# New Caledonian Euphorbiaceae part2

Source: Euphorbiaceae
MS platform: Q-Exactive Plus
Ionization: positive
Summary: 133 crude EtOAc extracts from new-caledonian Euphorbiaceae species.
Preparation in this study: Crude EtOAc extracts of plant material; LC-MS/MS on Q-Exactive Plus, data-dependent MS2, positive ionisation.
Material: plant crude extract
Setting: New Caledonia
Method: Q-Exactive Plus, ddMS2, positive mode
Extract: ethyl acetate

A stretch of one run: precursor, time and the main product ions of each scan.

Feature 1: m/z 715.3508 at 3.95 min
347.094:39 391.245:33 553.298:916 554.303:130 715.350:999

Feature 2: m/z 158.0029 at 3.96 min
55.935:184 57.071:32 72.938:33 74.938:56 76.934:33 78.997:189 88.969:35 90.948:43 95.049:49 97.008:236 102.092:115 106.992:999 107.951:41 114.972:31 115.964:144 117.960:88 125.003:819 128.951:245 135.945:118 146.961:57 153.956:37

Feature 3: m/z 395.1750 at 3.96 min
57.071:35 98.097:999 182.154:169 311.116:542 312.120:43

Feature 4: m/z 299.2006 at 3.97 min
55.055:102 57.071:139 69.070:48 81.070:141 83.086:185 85.065:130 95.086:97 98.975:114 109.101:115 121.101:87 145.065:92 147.080:947 149.096:51 158.996:150 159.081:250 161.096:157 171.080:91 173.096:360 184.088:135 185.096:133 187.112:346 197.096:197 197.132:94 199.112:999 201.127:327 211.112:777 213.127:617 214.132:50 225.127:332 227.144:91 239.143:197 241.158:116 253.195:114 255.174:158 281.189:220 299.200:581

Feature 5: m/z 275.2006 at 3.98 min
55.055:183 64.950:198 67.055:192 69.070:205 79.055:149 81.070:343 83.086:139 91.055:410 93.070:169 95.086:241 97.101:57 105.070:882 107.086:278 109.065:44 109.101:123 117.070:120 119.086:649 121.101:150 131.086:216 133.101:999 135.117:44 145.101:401 147.117:836 148.121:38 149.096:92 157.101:46 159.116:216 161.132:169 163.112:42 173.132:59 208.882:40 226.892:40 229.196:39 239.179:38 257.189:99 275.200:953

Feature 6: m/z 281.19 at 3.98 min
55.055:146 67.055:74 69.070:92 83.086:167 95.086:350 107.086:87 109.102:200 121.101:112 133.101:157 147.080:109 159.080:81 161.096:187 169.101:82 171.080:95 173.096:423 183.117:104 184.089:94 185.096:195 187.112:264 197.096:336 197.132:211 199.111:383 207.116:79 210.103:104 211.112:999 212.116:131 213.127:127 224.119:74 225.127:919 226.131:101 238.135:166 239.143:460 252.150:125 253.194:102 266.167:110 281.190:882

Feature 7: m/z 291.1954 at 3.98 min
55.055:126 57.034:140 63.910:409 67.055:105 79.055:95 81.070:211 83.086:148 85.065:54 91.055:91 93.070:155 95.086:160 105.070:136 107.049:122 107.086:157 109.065:184 111.081:433 119.086:142 121.101:116 123.080:134 131.085:135 133.101:112 135.080:259 145.101:123 147.080:98 149.096:136 151.075:999 157.101:108 161.096:106 173.133:96 175.112:129 189.128:250 191.143:179 207.138:518 233.153:225 273.185:96 291.194:105

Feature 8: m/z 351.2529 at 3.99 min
55.055:99 57.034:87 67.055:372 69.070:157 79.055:342 81.070:533 83.086:92 91.055:396 93.070:719 95.086:441 105.070:651 107.086:574 109.101:200 117.070:133 119.086:748 121.101:568 129.070:94 131.086:229 133.101:899 135.117:527 143.086:117 145.101:367 147.117:812 149.132:356 157.101:191 159.117:364 161.132:722 163.148:117 171.117:270 173.132:234 175.148:294 185.133:270 199.148:188 241.195:259 259.205:999 260.209:124

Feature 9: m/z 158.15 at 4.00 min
55.935:240 72.938:38 76.933:35 78.997:196 88.969:42 90.948:54 95.049:31 97.008:301 102.092:94 106.992:999 107.951:45 114.972:31 117.960:104 125.003:954 128.951:318 135.945:154 146.961:76 153.956:51 158.154:203

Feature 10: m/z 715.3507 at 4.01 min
185.042:55 347.094:157 363.089:131 391.246:29 483.223:51 493.151:156 507.167:50 553.299:912 554.303:144 577.248:57 645.271:56 715.350:999

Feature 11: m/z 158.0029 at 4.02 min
55.935:193 72.938:33 74.938:59 78.998:203 88.969:36 90.948:43 97.008:246 102.092:80 106.992:999 107.951:41 115.964:162 117.960:94 125.003:815 128.951:239 135.945:123 146.961:56 153.956:32

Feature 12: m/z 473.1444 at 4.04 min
133.029:35 149.023:999 150.027:43 175.039:161 193.049:500 194.053:43 219.065:48 341.065:564 342.068:75 359.076:339 360.080:46 385.091:577 386.095:81 429.118:250 430.121:36 473.145:64

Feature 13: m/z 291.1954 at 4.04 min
55.019:155 55.055:273 57.034:328 67.055:277 69.070:111 79.055:381 81.070:434 83.086:171 91.055:172 93.070:296 95.049:115 95.086:220 97.101:253 105.070:287 107.086:343 109.065:426 117.070:275 119.086:534 121.065:198 121.101:155 125.096:165 129.070:132 131.086:358 133.101:132 135.080:999 143.086:151 145.101:409 147.080:493 149.096:169 157.101:204 159.117:148 161.096:190 217.158:141 249.148:119 273.184:243 291.195:234

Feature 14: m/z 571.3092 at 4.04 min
63.919:125 63.922:139 162.019:15 164.025:16 177.924:19 331.101:22 409.257:102 431.189:64 445.209:25 457.205:185 471.218:140 487.211:29 571.309:999

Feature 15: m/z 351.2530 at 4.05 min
55.055:126 57.034:105 67.055:372 69.070:189 79.055:459 81.070:613 91.054:387 93.070:766 95.086:464 105.070:607 107.086:623 109.101:246 117.070:161 119.086:811 121.101:579 129.070:121 131.085:301 133.101:847 135.117:609 143.085:144 145.101:336 147.117:945 149.132:395 157.101:199 159.117:356 161.132:765 163.148:136 171.117:277 173.132:233 175.148:389 185.132:267 199.148:167 213.163:115 241.195:383 259.205:999 260.209:115

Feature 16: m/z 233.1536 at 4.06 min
83.049:105 91.055:120 95.086:155 105.070:138 117.070:146 119.086:122 121.065:145 131.086:132 133.101:102 141.070:177 143.086:324 145.101:250 149.096:112 151.075:120 159.117:196 163.075:107 169.064:181 171.080:547 173.096:134 173.132:241 174.068:223 175.075:367 175.112:155 186.068:220 187.112:149 187.148:337 188.083:339 189.091:301 189.127:999 190.131:115 191.143:114 201.091:389 203.106:463 205.159:231 215.143:213 233.153:283

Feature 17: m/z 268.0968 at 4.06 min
79.054:34 81.070:65 93.070:41 95.050:148 106.066:121 107.049:732 132.044:87 134.060:330 135.044:314 160.039:40 222.091:435 223.094:38 250.086:999 251.089:110 268.096:132

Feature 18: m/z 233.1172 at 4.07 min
83.050:150 105.070:100 121.065:109 128.062:151 129.070:105 137.060:153 141.070:304 143.085:640 145.101:297 149.096:103 151.075:160 155.085:95 157.065:166 159.117:162 163.075:109 169.065:331 170.072:161 171.080:962 172.085:144 173.096:180 173.132:169 174.067:412 175.075:727 175.111:129 186.067:366 187.075:166 187.148:328 188.083:559 189.091:563 189.127:999 190.131:117 191.143:108 201.091:892 203.107:901 205.158:206 215.143:199

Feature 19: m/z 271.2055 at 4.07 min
71.050:255 81.070:407 93.070:241 95.049:174 95.086:369 105.070:228 107.086:403 109.065:357 109.102:395 119.086:547 121.102:299 123.117:191 131.086:250 133.101:369 135.117:184 143.085:154 145.101:458 147.117:196 149.096:250 157.101:413 159.117:556 161.132:145 171.117:256 173.133:253 175.111:154 177.127:185 183.116:213 185.133:147 197.133:366 201.163:190 211.147:210 213.163:765 215.143:169 227.179:158 253.195:400 271.206:999

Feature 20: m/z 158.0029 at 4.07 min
55.935:185 74.938:59 78.997:203 90.948:43 97.008:273 102.092:58 106.992:999 107.951:32 115.964:154 117.960:90 125.003:897 128.951:226 135.945:120 146.961:57 153.956:32

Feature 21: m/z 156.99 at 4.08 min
53.940:30 74.938:260 78.997:182 92.948:72 97.008:320 102.091:34 106.992:939 115.964:806 125.003:999 126.955:43 133.975:130

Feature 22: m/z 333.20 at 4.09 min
80.024:102 147.079:32 217.119:158 259.167:92 301.177:999 302.180:111 315.154:36 333.203:62

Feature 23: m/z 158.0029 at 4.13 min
55.935:186 74.938:59 78.998:198 90.948:41 97.008:263 102.092:52 106.992:999 107.951:32 114.972:30 115.964:157 117.960:88 125.003:855 128.951:224 135.945:109 146.961:54 153.956:33

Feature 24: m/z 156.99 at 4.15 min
53.940:30 74.938:257 78.997:173 92.948:79 97.008:314 106.992:932 115.964:811 125.002:999 126.955:44 133.974:132

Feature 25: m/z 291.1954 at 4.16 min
55.055:401 57.034:331 67.055:550 69.070:337 79.055:523 81.070:874 83.086:309 91.055:312 93.070:627 95.050:250 95.086:698 97.102:409 105.070:443 107.049:155 107.086:731 109.065:257 109.101:273 111.081:240 117.070:426 119.085:999 121.065:402 121.101:305 125.096:341 131.085:522 133.101:149 135.080:549 143.085:152 145.101:693 147.080:786 149.096:299 151.075:156 157.102:261 159.117:267 161.096:294 273.185:431 291.195:524

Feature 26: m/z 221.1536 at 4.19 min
55.055:150 67.055:211 69.070:211 71.050:200 79.055:275 81.070:597 85.065:127 91.054:260 93.070:877 95.050:769 95.086:362 97.065:183 101.950:167 105.070:378 107.086:776 109.065:159 109.101:162 111.044:161 119.086:500 121.101:206 123.080:131 129.070:128 133.101:341 143.085:118 145.101:138 147.080:118 147.117:225 161.132:517 163.111:168 174.985:521 175.148:329 179.143:179 185.132:184 197.974:134 203.143:179 221.153:999

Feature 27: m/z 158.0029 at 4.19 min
55.935:188 74.938:71 76.933:38 78.997:192 90.948:41 97.008:296 102.092:52 106.992:999 107.951:37 115.964:186 117.960:106 125.003:932 128.951:236 135.945:113 146.961:63 153.956:35

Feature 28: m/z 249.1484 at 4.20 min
57.070:41 67.055:31 69.070:103 71.013:40 81.070:86 95.086:105 107.050:28 107.086:30 109.065:36 113.023:260 119.086:90 121.101:260 123.117:125 129.055:40 137.060:96 137.096:81 137.133:30 145.101:35 147.117:270 161.132:88 165.127:30 171.117:30 179.070:302 185.132:36 188.926:32 189.127:151 193.086:77 203.143:29 207.138:648 208.142:30 208.944:84 213.126:33 226.927:82 226.952:66 231.137:148 249.148:999

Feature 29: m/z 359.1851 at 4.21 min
103.055:41 105.070:34 106.042:59 121.065:37 123.044:72 131.049:134 133.065:192 135.080:77 137.060:999 138.068:207 139.071:32 145.065:43 150.067:51 151.075:165 157.065:113 163.075:337 174.068:83 175.075:446 176.081:92 188.083:138 189.091:446 190.094:90

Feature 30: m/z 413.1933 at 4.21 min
139.073:122 159.042:999 160.045:115
